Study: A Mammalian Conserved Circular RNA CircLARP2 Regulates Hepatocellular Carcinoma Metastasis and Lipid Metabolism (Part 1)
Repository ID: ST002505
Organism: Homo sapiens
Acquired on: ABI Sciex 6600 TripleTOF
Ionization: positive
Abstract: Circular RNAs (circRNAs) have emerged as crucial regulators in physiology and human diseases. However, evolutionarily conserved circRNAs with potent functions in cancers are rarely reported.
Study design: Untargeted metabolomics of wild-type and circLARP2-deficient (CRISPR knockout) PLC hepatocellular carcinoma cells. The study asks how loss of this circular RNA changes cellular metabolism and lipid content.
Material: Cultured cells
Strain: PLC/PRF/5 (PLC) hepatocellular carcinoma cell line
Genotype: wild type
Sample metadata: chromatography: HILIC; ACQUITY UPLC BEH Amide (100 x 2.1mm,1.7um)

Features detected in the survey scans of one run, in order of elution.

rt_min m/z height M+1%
7.43 329.142 6.8e3 -
7.43 500.914 4.0e3 71
7.43 346.993 3.5e3 -
7.43 683.010 3.5e3 -
7.43 1023.501 3.1e3 -
7.44 511.095 8.4e3 -
7.44 426.046 7.0e3 -
7.44 365.134 5.6e3 -
7.44 250.092 5.1e3 -
7.44 833.457 4.0e3 158
7.44 451.237 3.3e3 -
7.44 574.297 3.3e3 63
7.44 465.226 3.0e3 -
7.45 285.117 1.6e4 -
7.45 320.032 7.3e3 -
7.45 318.174 6.1e3 -
7.45 742.281 3.4e3 -
7.45 547.242 3.1e3 -
7.45 619.251 2.7e3 -
7.45 486.215 2.7e3 31
7.45 807.397 2.7e3 49
7.45 267.022 2.5e3 -
7.45 345.208 2.3e3 -
7.46 370.050 1.3e4 -
7.46 399.141 1.3e4 23
7.46 271.104 1.3e4 -
7.46 387.196 1.1e4 21
7.46 641.234 6.7e3 43
7.46 682.004 6.6e3 123
7.46 564.046 3.4e3 28
7.46 410.226 2.6e3 -
7.46 206.055 2.6e3 -
7.46 358.124 2.5e3 -
7.46 689.332 2.4e3 108
7.46 683.339 2.4e3 -
7.46 546.256 2.3e3 -
7.46 336.004 2.3e3 -
7.47 175.118 1.1e4 -
7.47 818.381 8.4e3 89
7.47 134.044 6.5e3 -
